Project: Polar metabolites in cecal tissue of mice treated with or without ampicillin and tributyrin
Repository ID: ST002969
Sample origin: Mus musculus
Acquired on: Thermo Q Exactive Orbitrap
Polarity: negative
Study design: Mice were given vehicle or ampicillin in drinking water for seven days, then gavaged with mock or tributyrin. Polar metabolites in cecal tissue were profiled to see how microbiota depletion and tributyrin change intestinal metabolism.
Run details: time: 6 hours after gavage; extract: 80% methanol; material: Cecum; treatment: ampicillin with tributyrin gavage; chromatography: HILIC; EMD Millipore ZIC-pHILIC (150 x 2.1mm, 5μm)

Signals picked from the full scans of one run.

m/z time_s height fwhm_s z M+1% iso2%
726.500 232 4.2e4 37 - - -
121.052 234 2.6e5 17 - - -
134.036 234 2.6e5 18 - - -
133.052 234 2.4e5 17 - - -
147.068 234 1.9e5 15 - - -
122.036 234 1.8e5 11 - - -
159.067 234 1.6e5 15 - - -
98.036 234 9.6e4 83 - - -
107.038 234 8.8e4 13 - - -
175.063 234 7.5e4 17 - - -
149.047 234 7.5e4 15 - - -
135.031 234 6.4e4 17 - - -
116.026 234 6.3e4 15 - - -
104.026 234 6.0e4 22 - - -
119.062 234 5.7e4 17 - - -
162.079 234 5.5e4 15 - - -
213.089 234 5.5e4 13 - - -
84.020 234 5.5e4 15 - - -
191.058 234 5.1e4 13 - - -
189.078 234 5.1e4 13 - - -
152.047 234 5.1e4 35 - - -
150.031 234 5.0e4 18 - - -
127.051 234 5.0e4 66 - - -
166.062 234 4.9e4 13 - - -
200.094 234 4.7e4 13 - - -
85.004 234 4.2e4 33 - - -
185.083 234 4.1e4 11 - - -
187.134 234 4.1e4 20 - - -
724.989 234 1.8e5 40 - - -
711.479 234 6.8e4 42 - - -
746.560 234 4.6e4 108 - - -
710.974 234 4.5e4 42 - - -
105.046 235 1.5e5 17 - - -
157.052 235 1.4e5 17 - - -
90.010 235 1.0e5 15 - - -
72.993 235 9.6e4 11 - - -
198.079 235 7.4e4 15 - - -
161.083 235 6.8e4 15 - - -
184.063 235 4.6e4 17 - - -
538.321 236 3.0e5 35 - - -
241.039 237 1.4e5 18 - - -
60.978 237 1.4e5 6 - - -
213.023 237 5.2e4 17 - - -
724.487 238 2.0e5 39 - - -
764.565 238 1.8e5 77 - - -
725.492 238 1.5e5 40 - - -
739.004 238 4.0e4 33 - - -
111.009 239 7.8e4 15 - - -
93.009 239 5.9e4 7 - - -
552.300 239 7.4e4 37 - - -
712.489 239 6.3e4 77 - - -
68.996 241 4.0e5 15 - - -
60.977 241 1.4e5 11 - - -
293.176 241 8.8e4 172 - - -
539.324 241 1.0e5 33 - - -
172.991 243 1.9e5 13 - - -
72.993 243 1.0e5 13 - - -
314.034 243 9.4e4 15 - - -
253.108 243 7.6e4 18 - - -
221.082 243 6.3e4 18 - - -
235.121 243 5.0e4 103 - - -
725.996 243 9.2e4 51 - - -
131.037 245 1.2e5 7 - - -
364.022 245 6.3e4 26 - - -
169.087 245 4.9e4 18 - - -
95.986 245 4.0e4 62 - - -
515.305 245 8.8e4 57 - - -
476.278 245 4.1e4 33 - - -
196.025 247 8.8e4 15 - - -
869.556 247 1.0e5 33 - - -
616.471 247 7.7e4 81 - - -
871.575 247 7.2e4 28 1 49 -
61.009 248 1.2e5 7 - - -
155.071 248 9.4e4 17 - - -
187.098 248 5.5e4 20 - - -
261.098 248 4.2e4 9 - - -
120.057 250 4.0e5 17 - - -
121.052 250 3.9e5 15 - - -
133.052 250 3.8e5 9 - - -
82.030 250 3.3e5 86 - - -
118.041 250 3.1e5 17 - - -
130.041 250 3.1e5 15 - - -
157.052 250 2.5e5 7 - - -
186.079 250 2.5e5 7 - - -
171.068 250 2.4e5 15 - - -
150.067 250 2.3e5 11 - - -
163.063 250 2.2e5 15 - - -
105.046 250 2.0e5 17 - - -
134.072 250 1.6e5 17 - - -
114.936 250 1.4e5 13 - - -
144.057 250 1.3e5 15 - - -
146.072 250 1.3e5 11 - - -
177.078 250 1.2e5 7 - - -
90.010 250 1.2e5 15 - - -
198.079 250 1.1e5 7 - - -
270.117 250 9.3e4 26 - - -
93.009 250 9.0e4 9 - - -
116.026 250 8.3e4 18 - - -
200.094 250 7.9e4 11 - - -
174.079 250 7.8e4 7 - - -
189.078 250 7.4e4 15 - - -
241.083 250 7.1e4 110 - - -
119.062 250 6.8e4 13 - - -
160.063 250 6.6e4 11 - - -
184.063 250 6.6e4 7 - - -
110.044 250 6.1e4 18 - - -
190.073 250 6.0e4 15 - - -
146.036 250 5.8e4 22 - - -
202.073 250 5.6e4 11 - - -
119.025 250 5.3e4 11 - - -
123.068 250 5.1e4 9 - - -
187.062 250 4.9e4 70 - - -
158.047 250 4.8e4 9 - - -
109.052 250 4.8e4 9 - - -
210.078 250 4.6e4 9 - - -
117.020 250 4.6e4 27 - - -
212.094 250 4.3e4 13 - - -
135.056 250 4.3e4 13 - - -
119.036 250 4.3e4 15 - - -
843.541 251 1.0e5 22 - - -
872.539 251 7.9e4 35 - - -
473.283 251 4.8e4 105 - - -
66.010 252 1.5e5 11 - - -
164.047 252 5.8e4 15 - - -
175.098 252 4.4e4 15 - - -
80.026 252 4.1e4 11 - - -
494.258 254 2.2e5 37 1 32 -
253.050 256 2.1e5 22 1 23 -
131.036 256 1.4e5 5 - - -
143.035 256 6.5e4 18 - - -
871.534 256 1.4e5 35 - - -
637.396 256 5.1e4 44 - - -
187.025 258 5.2e4 15 - - -
60.931 258 4.6e4 18 - - -
116.935 259 1.7e5 35 - - -
79.957 259 5.8e4 9 - - -
873.548 260 5.9e4 31 1 56 -
114.936 261 3.8e5 16 - - -
196.011 261 3.1e5 11 - - -
213.964 261 1.7e5 13 - - -
215.093 261 8.0e4 24 - - -
188.986 261 7.0e4 13 - - -
122.000 261 3.9e4 110 - - -
847.535 262 1.4e5 40 1 68 -
584.054 262 1.0e5 16 1 25 108
588.047 262 4.0e4 15 - - -
121.030 263 1.1e5 95 - - -
93.009 263 1.0e5 7 - - -
72.993 265 1.5e5 36 - - -
60.977 265 1.2e5 11 - - -
239.997 265 8.0e4 13 - - -
101.036 265 7.3e4 46 - - -
152.047 265 5.2e4 31 - - -
849.549 265 8.4e4 38 - - -
841.576 265 4.4e4 33 - - -
136.052 267 2.4e5 40 - - -
123.056 267 2.1e5 31 - - -
131.036 267 2.1e5 27 - - -
147.068 267 2.1e5 22 - - -
159.068 267 1.9e5 22 - - -
148.052 267 1.7e5 31 - - -
105.046 267 1.7e5 29 - - -
96.057 267 1.5e5 29 - - -
138.067 267 1.5e5 106 - - -
81.046 267 1.4e5 27 - - -
173.083 267 1.3e5 56 - - -
61.008 267 1.2e5 9 - - -
149.047 267 1.0e5 31 - - -
172.063 267 9.9e4 9 - - -
135.068 267 9.7e4 29 - - -
93.009 267 9.5e4 7 - - -
162.079 267 8.8e4 15 - - -
104.026 267 8.6e4 22 - - -
119.062 267 5.8e4 7 - - -
174.079 267 5.5e4 15 - - -
184.063 267 5.2e4 7 - - -
146.055 267 5.2e4 13 - - -
80.026 267 4.5e4 20 - - -
115.015 267 3.9e4 26 - - -
156.057 267 3.9e4 13 - - -
831.504 267 3.0e5 35 1 66 -
545.316 267 2.5e5 33 - - -
487.328 267 4.2e4 27 - - -
226.892 269 1.8e5 13 - - -
120.020 269 7.8e4 22 - - -
84.020 269 7.0e4 22 - - -
135.031 269 6.1e4 29 - - -
146.036 269 5.9e4 16 - - -
132.020 269 3.9e4 16 - - -
492.243 269 4.0e4 31 - - -
185.028 270 3.6e5 27 1 10 -
72.992 270 2.4e5 20 - - -
85.004 270 4.2e4 22 - - -
546.319 271 8.4e4 38 - - -
69.009 272 2.3e5 27 - - -
93.009 272 9.2e4 6 - - -
807.504 272 3.2e5 35 - - -
808.511 272 3.0e5 31 1 42 -
865.573 272 1.1e5 42 - - -
805.489 272 6.3e4 29 - - -
123.056 274 1.6e5 7 - - -
61.008 274 1.2e5 7 - - -
162.067 274 6.9e4 29 - - -
200.094 274 4.9e4 24 - - -
158.072 274 4.7e4 9 - - -
813.548 274 3.9e5 31 - - -
806.497 274 1.0e5 27 - - -
815.563 274 8.8e4 26 - - -
765.571 274 7.2e4 66 - - -
639.412 274 5.7e4 29 - - -
866.592 274 4.7e4 27 - - -
845.518 274 4.1e4 31 1 63 -
135.945 276 1.8e5 35 - - -
87.045 276 1.6e5 15 - - -
349.060 276 1.4e5 13 - - -
175.062 276 9.8e4 20 - - -
380.129 276 6.7e4 18 - - -
338.197 276 4.2e4 16 - - -
782.499 276 6.5e4 22 - - -
578.046 276 5.6e4 11 - - -
145.087 278 1.8e5 13 - - -
814.559 278 2.3e5 42 - - -
552.273 278 8.1e4 24 1 40 -
821.521 278 6.5e4 31 - - -
819.504 278 4.1e4 27 - - -
99.020 280 3.5e5 42 - - -
116.929 280 1.8e5 66 - - -
108.020 280 1.4e5 29 - - -
97.005 280 1.3e5 27 - - -
79.957 280 1.2e5 7 - - -
140.047 280 6.5e4 27 - - -
150.031 280 6.5e4 27 - - -
158.047 280 5.1e4 11 - - -
148.063 280 4.5e4 22 - - -
433.332 280 4.3e4 15 - - -
528.274 280 3.4e5 15 - - -
846.587 280 3.4e5 114 1 52 -
506.289 280 2.1e5 16 - - -
840.571 280 1.7e5 33 - - -
842.593 280 1.6e5 27 - - -
594.880 280 5.4e4 13 - - -
605.371 280 4.4e4 18 - - -
793.545 280 4.3e4 13 - - -
873.672 280 4.1e4 31 - - -
173.987 281 2.4e5 9 - - -
248.096 281 1.6e5 13 - - -
209.990 281 1.5e5 13 - - -
137.941 281 8.5e4 27 - - -
115.004 281 4.3e4 15 - - -
200.129 281 4.2e4 13 - - -
763.562 282 3.8e5 73 - - -
761.517 282 2.7e5 20 - - -
791.553 282 2.1e5 24 - - -
784.514 282 2.1e5 22 1 45 -
593.371 282 2.1e5 22 - - -
816.576 282 1.6e5 26 1 55 -
848.601 282 1.6e5 110 - - -
758.498 282 1.1e5 18 1 57 -
592.866 282 9.9e4 22 - - -
605.024 282 8.8e4 9 - - -
822.577 282 7.9e4 110 - - -
526.257 282 6.5e4 13 - - -
756.556 282 6.1e4 9 - - -
723.490 282 5.9e4 11 - - -
443.211 282 5.4e4 13 - - -
777.548 282 5.3e4 7 - - -
868.608 282 5.1e4 22 - - -
606.379 282 4.7e4 18 - - -
612.388 282 4.3e4 7 - - -
258.117 283 9.2e4 20 1 17 -
275.023 283 8.2e4 9 - - -
715.231 283 2.5e5 11 1 23 -
730.377 283 2.2e5 7 - - -
594.378 283 1.8e5 11 - - -
774.533 283 1.7e5 18 - - -
843.558 283 1.1e5 27 - - -
504.273 283 1.0e5 11 - - -
603.027 283 9.3e4 9 3 100 -
701.508 283 9.2e4 18 - - -
546.393 283 8.8e4 11 - - -
871.591 283 8.5e4 26 - - -
507.293 283 7.2e4 11 - - -
516.127 283 7.0e4 7 - - -
580.364 283 6.5e4 11 - - -
159.103 285 2.4e5 11 1 10 -
61.008 285 1.2e5 13 - - -
204.124 285 1.1e5 15 - - -
280.122 285 1.1e5 11 - - -
165.019 285 5.5e4 25 - - -
217.033 285 4.3e4 20 - - -
568.332 285 3.1e5 13 1 31 -
519.144 285 2.4e5 13 - - -
463.283 285 2.1e5 5 1 12 -
510.289 285 2.0e5 15 - - -
592.364 285 1.9e5 18 - - -
483.116 285 1.7e5 15 - - -
529.279 285 9.0e4 18 - - -
591.354 285 8.0e4 15 - - -
518.362 285 6.3e4 7 - - -
455.211 285 5.3e4 11 - - -
598.372 285 5.1e4 7 - - -
444.333 285 4.4e4 7 - - -
130.041 287 2.2e5 15 - - -
149.969 287 1.8e5 7 - - -
122.036 287 1.7e5 5 - - -
261.008 287 4.7e4 9 - - -
588.331 287 4.0e5 9 - - -
604.326 287 2.3e5 7 - - -
570.343 287 2.2e5 5 - - -
154.087 289 3.7e5 9 1 9 -
97.030 289 1.3e5 9 - - -
289.130 289 1.2e5 11 2 37 -
218.086 289 1.2e5 9 - - -
127.001 289 1.1e5 7 - - -
409.236 289 1.0e5 7 - - -
211.055 289 8.7e4 7 - - -
175.098 289 8.5e4 9 - - -
93.035 289 8.3e4 5 - - -
329.190 289 7.9e4 5 - - -
329.233 289 7.5e4 7 - - -
429.195 289 7.0e4 7 - - -
232.065 289 6.0e4 9 - - -
216.088 289 5.5e4 7 - - -
238.109 289 4.9e4 22 - - -
127.040 289 4.9e4 29 - - -
218.049 289 4.5e4 13 - - -
243.172 289 4.1e4 7 - - -
215.056 289 4.1e4 14 - - -
494.259 289 2.4e5 9 - - -
262.096 290 3.9e5 9 2 27 -
173.046 290 3.6e5 7 - - -
162.903 290 2.4e5 7 - - -
286.622 290 2.4e5 9 2 33 -
157.087 290 2.1e5 7 - - -
234.064 290 1.8e5 7 - - -
201.077 290 1.7e5 11 - - -
256.086 290 1.7e5 11 2 26 -
202.054 290 1.4e5 9 - - -
125.061 290 1.3e5 9 - - -
164.035 290 1.3e5 7 - - -
278.606 290 1.2e5 7 - - -
220.077 290 1.2e5 7 - - -
185.082 290 1.1e5 14 - - -
185.046 290 1.1e5 7 - - -
211.061 290 1.1e5 7 - - -
163.040 290 9.9e4 7 - - -
229.156 290 9.8e4 5 - - -
199.098 290 9.4e4 7 - - -
234.081 290 8.7e4 7 - - -
247.072 290 8.4e4 7 - - -
152.072 290 8.3e4 11 - - -
151.040 290 7.7e4 11 - - -
199.061 290 7.6e4 13 - - -
293.630 290 6.3e4 7 - - -
227.093 290 6.0e4 9 - - -
127.077 290 5.8e4 14 - - -
197.082 290 5.7e4 5 - - -
229.072 290 5.6e4 11 - - -
269.103 290 5.6e4 9 - - -
217.108 290 5.5e4 7 - - -
139.077 290 4.5e4 7 - - -
169.051 290 4.3e4 7 - - -
243.088 290 4.1e4 16 - - -
231.087 290 4.1e4 9 - - -
607.350 291 3.1e5 9 - - -
494.326 291 3.0e5 9 - - -
609.363 291 2.4e5 7 - - -
149.061 292 3.6e5 7 - - -
436.283 292 3.0e5 7 1 18 -
111.009 292 2.7e5 13 - - -
311.223 292 2.6e5 7 - - -
99.009 292 2.6e5 11 - - -
228.160 292 2.1e5 7 - - -
401.164 292 2.0e5 7 - - -
173.009 292 1.6e5 7 - - -
205.035 292 1.5e5 7 - - -
83.014 292 1.4e5 7 - - -
143.071 292 1.4e5 9 - - -
375.184 292 1.2e5 7 - - -
171.103 292 1.0e5 38 - - -
57.034 292 1.0e5 7 - - -
189.113 292 9.1e4 9 - - -
149.995 292 8.9e4 295 - - -
110.025 292 8.9e4 11 - - -
170.082 292 8.4e4 7 - - -
161.082 292 8.4e4 16 - - -
173.118 292 8.2e4 7 - - -
113.061 292 8.0e4 9 - - -
213.077 292 7.5e4 13 - - -
245.103 292 7.1e4 7 - - -
353.233 292 7.0e4 7 - - -
308.635 292 6.9e4 7 - - -
270.125 292 6.6e4 7 - - -
214.094 292 5.6e4 9 - - -
369.228 292 4.7e4 7 - - -
254.080 292 4.6e4 9 - - -
169.087 292 4.5e4 11 - - -
177.041 292 4.1e4 11 - - -
141.056 292 4.0e4 11 - - -
517.229 292 2.5e5 7 - - -
